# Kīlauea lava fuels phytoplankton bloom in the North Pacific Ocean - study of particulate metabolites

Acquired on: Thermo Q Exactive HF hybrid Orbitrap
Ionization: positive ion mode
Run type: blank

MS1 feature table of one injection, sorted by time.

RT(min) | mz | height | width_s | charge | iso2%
13.51 | 183.9885 | 3.2e4 | 9 | - | -
13.51 | 111.0205 | 5.3e5 | 3 | - | -
13.51 | 111.5380 | 3.5e4 | 11 | - | -
13.52 | 94.5461 | 1.1e5 | 6 | - | -
13.53 | 111.0205 | 5.6e5 | 4 | - | -
13.53 | 124.0410 | 4.1e4 | 2 | - | -
13.54 | 359.7445 | 3.3e4 | 66 | - | -
13.55 | 91.0296 | 1.4e5 | 51 | - | -
13.55 | 102.0422 | 3.8e4 | 3 | - | -
13.56 | 224.9714 | 4.5e4 | 185 | - | -
13.56 | 105.0451 | 1.1e5 | 209 | - | -
13.57 | 222.5796 | 4.8e4 | 9 | - | -
13.57 | 214.9832 | 4.0e4 | 37 | - | -
13.58 | 95.0495 | 6.1e4 | 4 | - | -
13.61 | 131.0350 | 4.9e4 | 4 | - | -
13.61 | 222.5810 | 3.6e4 | 5 | - | -
13.61 | 216.9397 | 2.1e5 | 387 | - | -
13.62 | 124.0410 | 3.8e4 | 4 | - | -
13.63 | 111.0206 | 5.5e5 | 4 | - | -
13.63 | 94.5461 | 1.2e5 | 5 | - | -
13.63 | 95.0495 | 4.6e4 | 2 | - | -
13.64 | 102.0258 | 3.6e4 | 10 | - | -
13.65 | 111.5379 | 3.3e4 | 2 | - | -
13.65 | 95.0494 | 4.1e4 | 1 | - | -
13.65 | 131.0351 | 4.1e4 | 4 | - | -
13.66 | 102.0414 | 3.8e4 | 2 | - | -
13.66 | 199.9881 | 2.8e5 | 2 | - | -
13.66 | 103.9559 | 2.3e5 | 11 | - | -
13.66 | 156.9907 | 1.3e5 | 4 | - | -
13.67 | 94.5464 | 1.1e5 | 3 | - | -
13.68 | 235.8689 | 4.8e4 | 188 | - | -
13.69 | 111.0205 | 5.0e5 | 2 | - | -
13.69 | 702.2138 | 3.2e4 | 2 | - | -
13.69 | 199.9881 | 2.9e5 | 3 | - | -
13.70 | 95.0496 | 5.2e4 | 3 | - | -
13.70 | 94.5460 | 1.2e5 | 7 | - | -
13.73 | 95.0496 | 4.4e4 | 2 | - | -
13.74 | 124.0408 | 3.7e4 | 2 | - | -
13.74 | 197.0202 | 4.8e4 | 23 | - | -
13.75 | 199.9881 | 2.9e5 | 2 | 1 | -
13.75 | 124.0412 | 3.7e4 | 4 | - | -
13.76 | 95.0496 | 5.8e4 | 8 | - | -
13.76 | 102.0258 | 3.3e4 | 4 | - | -
13.78 | 199.9880 | 2.8e5 | 3 | - | -
13.78 | 199.0139 | 1.6e5 | 430 | - | -
13.79 | 188.5634 | 8.5e4 | 31 | - | -
13.80 | 103.9559 | 2.5e5 | 8 | - | -
13.80 | 494.3195 | 1.0e5 | 3 | 1 | -
13.80 | 477.2930 | 8.2e4 | 3 | 1 | -
13.81 | 156.9906 | 1.3e5 | 6 | - | -
13.82 | 144.9948 | 4.5e4 | 2 | - | -
13.82 | 102.0418 | 4.1e4 | 8 | - | -
13.83 | 111.0205 | 5.3e5 | 5 | - | -
13.83 | 131.0350 | 4.3e4 | 7 | - | -
13.84 | 102.0917 | 1.1e5 | 12 | - | -
13.84 | 217.9787 | 3.2e4 | 54 | - | -
13.86 | 214.9862 | 5.8e4 | 34 | - | -
13.87 | 111.5380 | 3.5e4 | 8 | - | -
13.88 | 207.0176 | 5.4e4 | 149 | - | -
13.88 | 94.5460 | 1.1e5 | 7 | - | -
13.89 | 103.9559 | 2.5e5 | 4 | - | -
13.89 | 131.0351 | 5.0e4 | 4 | - | -
13.89 | 531.4082 | 8.7e4 | 3 | 1 | -
13.91 | 156.9906 | 1.2e5 | 5 | - | -
13.91 | 222.5813 | 3.3e4 | 3 | - | -
13.92 | 95.0496 | 4.2e4 | 3 | - | -
13.94 | 144.9678 | 3.5e4 | 15 | - | -
13.94 | 102.0258 | 3.2e4 | 5 | - | -
13.95 | 111.0205 | 4.9e5 | 3 | - | -
13.95 | 199.9881 | 2.7e5 | 6 | - | -
13.97 | 214.9426 | 3.3e5 | 396 | 1 | -
13.97 | 94.5464 | 9.4e4 | 5 | - | -
13.97 | 131.0350 | 4.3e4 | 3 | - | -
13.98 | 156.9906 | 1.3e5 | 9 | - | -
13.99 | 103.9559 | 2.4e5 | 10 | - | -
14.00 | 111.0207 | 4.6e5 | 3 | - | -
14.01 | 197.0201 | 4.1e4 | 6 | - | -
14.01 | 199.9881 | 2.6e5 | 3 | - | -
14.01 | 131.0350 | 4.1e4 | 4 | - | -
14.03 | 124.0409 | 4.1e4 | 2 | - | -
14.04 | 94.5463 | 1.1e5 | 5 | - | -
14.06 | 670.4677 | 3.2e4 | 3 | - | -
14.06 | 509.5044 | 7.3e4 | 4 | 1 | -
14.07 | 111.0205 | 5.6e5 | 4 | - | -
14.08 | 94.5465 | 9.9e4 | 5 | - | -
14.08 | 95.0496 | 4.1e4 | 7 | - | -
14.08 | 222.5798 | 4.1e4 | 8 | - | -
14.08 | 124.0413 | 3.7e4 | 5 | - | -
14.08 | 111.0206 | 4.7e5 | 2 | - | -
14.11 | 131.0350 | 5.4e4 | 4 | - | -
14.12 | 199.9881 | 2.6e5 | 6 | - | -
14.12 | 94.5463 | 9.7e4 | 6 | - | -
14.12 | 537.5358 | 5.4e4 | 17 | - | -
14.14 | 199.9881 | 2.6e5 | 3 | - | -
14.14 | 218.9367 | 4.0e4 | 184 | - | -
14.15 | 197.0202 | 4.5e4 | 9 | - | -
14.17 | 215.9800 | 2.4e5 | 74 | - | -
14.18 | 111.0205 | 4.6e5 | 2 | - | -
14.18 | 102.0417 | 3.5e4 | 12 | - | -
14.19 | 103.9559 | 2.5e5 | 11 | - | -
14.19 | 124.0419 | 3.4e4 | 9 | - | -
14.20 | 199.9881 | 2.2e5 | 3 | - | -
14.20 | 95.0496 | 3.9e4 | 7 | - | -
14.20 | 131.0350 | 3.8e4 | 2 | - | -
14.22 | 111.0206 | 5.3e5 | 4 | - | -
14.22 | 214.9832 | 3.5e4 | 23 | - | -
14.23 | 222.5813 | 3.8e4 | 2 | - | -
14.24 | 95.0496 | 4.0e4 | 3 | - | -
14.25 | 222.5799 | 4.2e4 | 8 | - | -
14.26 | 131.0351 | 4.4e4 | 9 | - | -
14.27 | 103.9559 | 2.3e5 | 4 | - | -
14.27 | 94.5462 | 1.0e5 | 13 | - | -
14.27 | 124.0411 | 3.3e4 | 4 | - | -
14.28 | 95.0496 | 3.6e4 | 4 | - | -
14.29 | 111.0205 | 5.0e5 | 2 | - | -
14.29 | 536.1658 | 2.6e5 | 3 | 1 | 28
14.30 | 199.9880 | 2.3e5 | 2 | 1 | -
14.32 | 222.5813 | 3.2e4 | 3 | - | -
14.33 | 94.5465 | 9.8e4 | 7 | - | -
14.33 | 111.0205 | 5.4e5 | 3 | - | -
14.34 | 95.0494 | 3.9e4 | 3 | - | -
14.35 | 124.0413 | 3.4e4 | 8 | - | -
14.35 | 199.9881 | 2.1e5 | 3 | - | -
14.36 | 94.5463 | 1.0e5 | 8 | - | -
14.37 | 91.0296 | 1.3e5 | 8 | - | -
14.37 | 214.9862 | 4.6e4 | 41 | - | -
14.38 | 293.8275 | 4.3e4 | 140 | - | -
14.40 | 233.8718 | 1.5e5 | 301 | - | -
14.41 | 698.4991 | 3.8e4 | 2 | 1 | -
14.41 | 199.9881 | 2.1e5 | 8 | - | -
14.42 | 144.9677 | 3.6e4 | 37 | - | -
14.43 | 144.9967 | 3.5e4 | 4 | - | -
14.44 | 559.5177 | 7.6e4 | 4 | 1 | -
14.44 | 582.5935 | 4.2e4 | 3 | 1 | -
14.44 | 197.0201 | 3.7e4 | 4 | - | -
14.46 | 94.5461 | 1.1e5 | 10 | - | -
14.46 | 547.3998 | 4.4e4 | 3 | 1 | -
14.49 | 91.0296 | 1.3e5 | 8 | - | -
14.49 | 131.0350 | 3.2e4 | 4 | - | -
14.56 | 95.0496 | 3.7e4 | 9 | - | -
14.56 | 144.9679 | 3.9e4 | 28 | - | -
14.57 | 565.5672 | 5.9e4 | 15 | - | -
14.58 | 131.0351 | 3.8e4 | 5 | - | -
14.58 | 111.0206 | 5.1e5 | 7 | - | -
14.60 | 94.5461 | 1.1e5 | 13 | - | -
14.60 | 144.9954 | 4.2e4 | 19 | - | -
14.62 | 187.1264 | 8.3e4 | 11 | - | -
14.62 | 148.1121 | 8.0e4 | 16 | - | -
14.62 | 198.1854 | 6.6e4 | 15 | - | -
14.62 | 228.2323 | 5.4e4 | 20 | - | -
14.62 | 180.0730 | 4.0e4 | 15 | - | -
14.63 | 101.0795 | 5.1e4 | 203 | - | -
14.64 | 199.9881 | 2.0e5 | 52 | - | -
14.64 | 520.4366 | 8.1e4 | 3 | 1 | -
14.64 | 95.0496 | 5.5e4 | 5 | - | -
14.64 | 319.0538 | 4.3e4 | 14 | - | -
14.64 | 222.5792 | 4.3e4 | 3 | - | -
14.64 | 532.4399 | 4.0e4 | 3 | - | -
14.64 | 209.0768 | 3.8e4 | 5 | - | -
14.66 | 111.0206 | 5.2e5 | 5 | - | -
14.66 | 95.0609 | 8.2e4 | 243 | - | -
14.67 | 512.5042 | 8.1e4 | 5 | 1 | -
14.69 | 95.0495 | 3.9e4 | 2 | - | -
14.69 | 91.0296 | 1.3e5 | 8 | - | -
14.69 | 124.0412 | 3.2e4 | 12 | - | -
14.70 | 104.0373 | 5.3e4 | 248 | - | -
14.72 | 197.0201 | 3.4e4 | 3 | - | -
14.72 | 291.8304 | 7.5e4 | 180 | - | -
14.72 | 222.5811 | 4.1e4 | 4 | - | -
14.73 | 131.0350 | 3.9e4 | 8 | - | -
14.76 | 95.0496 | 4.8e4 | 4 | - | -
14.76 | 105.0451 | 1.2e5 | 15 | - | -
14.76 | 94.5461 | 1.1e5 | 3 | - | -
14.76 | 610.1847 | 6.6e4 | 3 | 1 | 30
14.78 | 231.8748 | 1.5e5 | 289 | - | -
14.78 | 289.8333 | 6.1e4 | 161 | - | -
14.78 | 216.0965 | 6.8e4 | 67 | - | -
14.78 | 131.0351 | 3.7e4 | 10 | - | -
14.80 | 587.5490 | 7.0e4 | 4 | 1 | -
14.80 | 610.6252 | 3.6e4 | 4 | - | -
14.82 | 92.0374 | 3.9e5 | 430 | - | -
14.82 | 91.0296 | 1.2e5 | 2 | - | -
14.82 | 94.5461 | 1.0e5 | 5 | - | -
14.84 | 95.0496 | 3.6e4 | 2 | - | -
14.87 | 91.0296 | 1.2e5 | 3 | - | -
14.88 | 94.5461 | 9.3e4 | 3 | - | -
14.90 | 94.5463 | 1.0e5 | 6 | - | -
14.91 | 111.0206 | 4.7e5 | 2 | - | -
14.91 | 680.4807 | 3.0e5 | 3 | 1 | 11
14.91 | 708.5120 | 1.3e5 | 3 | 1 | 16
14.91 | 124.0413 | 3.4e4 | 3 | - | -
14.92 | 105.0451 | 1.1e5 | 6 | - | -
14.92 | 91.0296 | 1.1e5 | 2 | - | -
14.92 | 144.9682 | 4.8e4 | 15 | - | -
14.95 | 91.0296 | 1.2e5 | 2 | - | -
14.95 | 95.0496 | 3.5e4 | 7 | - | -
14.98 | 111.0206 | 4.4e5 | 7 | - | -
15.00 | 95.0495 | 4.3e4 | 2 | - | -
15.00 | 91.0296 | 1.3e5 | 4 | - | -
15.02 | 105.0451 | 1.2e5 | 17 | - | -
